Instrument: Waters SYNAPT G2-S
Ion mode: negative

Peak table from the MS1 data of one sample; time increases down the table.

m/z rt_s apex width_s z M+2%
297.170 438 2.3e3 61 - -
567.315 443 1.1e5 13 1 -
431.227 443 2.4e4 17 1 -
255.160 443 3.6e3 20 - -
444.273 443 3.2e3 17 - -
299.186 443 2.9e3 37 - -
493.279 446 2.6e4 25 - -
446.289 446 1.5e4 17 1 -
493.242 446 1.1e4 21 1 -
347.170 446 5.6e3 40 - -
471.258 446 4.1e3 21 1 -
359.170 446 3.9e3 21 - -
512.266 451 1.5e5 13 1 9
395.205 451 3.9e4 17 1 -
413.216 451 3.1e4 17 - -
453.210 451 1.1e4 20 - -
441.210 451 7.6e3 24 - -
535.252 451 7.0e3 13 - -
463.193 451 4.8e3 17 1 -
383.205 451 2.8e3 20 - -
415.227 451 2.7e3 32 - -
227.128 454 9.2e4 13 - -
183.139 454 8.5e3 13 - -
288.618 459 1.2e4 28 2 -
373.184 459 1.2e4 15 - -
445.242 459 1.2e4 12 - -
397.221 459 1.1e4 15 1 -
325.183 459 8.6e3 41 - -
441.171 459 3.4e3 15 - -
253.143 459 2.5e3 12 - -
481.278 459 2.3e3 44 - -
293.177 463 6.0e3 23 1 6
333.168 463 2.3e3 28 - -
223.133 466 7.9e3 20 - -
425.216 466 3.7e3 20 - -
399.201 466 2.5e3 23 - -
725.393 471 8.7e3 16 1 -
495.286 471 3.0e3 36 - -
398.225 474 2.5e3 25 - -
411.201 479 7.4e3 12 1 -
579.335 491 1.2e4 20 - -
447.237 491 6.6e3 12 - -
411.236 491 3.8e3 20 - -
449.252 502 2.6e5 16 - -
573.178 511 3.4e3 20 - -
221.154 519 1.0e4 28 - -
299.258 543 4.2e3 20 1 -
339.199 547 7.1e3 45 1 8
265.147 547 2.8e3 96 - -
311.201 559 7.1e3 23 - -
116.928 572 1.6e4 177 - -
117.929 575 2.2e3 48 - -
327.126 579 3.5e3 15 - -
353.141 583 2.4e3 17 - -
341.142 587 6.2e3 17 - -
144.923 603 3.5e3 116 - -
355.157 607 6.7e4 12 1 -
265.147 612 2.8e4 28 1 5
381.173 612 5.7e3 16 - -
100.934 615 6.2e3 156 - -
297.152 620 4.4e3 44 1 6
383.188 643 9.9e3 12 - -
321.173 727 2.4e3 28 1 -
311.167 763 1.2e4 61 1 6
309.173 763 3.4e3 23 1 -
134.895 783 3.1e3 253 - -
720.776 796 2.7e3 15 - -
568.829 796 2.7e3 20 1 29
416.881 796 2.4e3 112 1 17
248.960 800 4.0e4 20 - -
112.985 800 3.7e4 20 - -
180.973 800 1.5e4 24 - -
332.920 800 7.5e3 20 1 11
264.934 800 4.9e3 40 1 -
704.802 800 4.8e3 15 - -
840.776 800 4.7e3 15 - -
772.789 800 4.5e3 24 - -
484.868 800 4.4e3 20 - -
788.762 800 3.6e3 15 1 34
636.816 800 3.5e3 15 - -
238.931 800 2.8e3 81 - -
348.894 800 2.4e3 84 - -
306.918 800 2.3e3 25 - -
316.947 803 3.2e4 25 - -
421.225 808 3.2e3 16 - -
187.942 808 2.6e3 16 - -
132.868 808 2.3e3 17 - -
116.928 812 2.6e4 16 - -
117.929 812 3.4e3 20 - -
280.621 816 1.3e4 16 2 -
145.931 828 1.3e4 36 1 -
239.902 828 7.8e3 56 1 7
235.926 828 6.5e3 36 1 -
352.853 828 5.0e3 31 1 -
101.941 828 4.6e3 40 - -
420.839 828 3.4e3 36 1 -
195.913 831 3.8e3 56 - -
151.923 831 3.2e3 52 - -
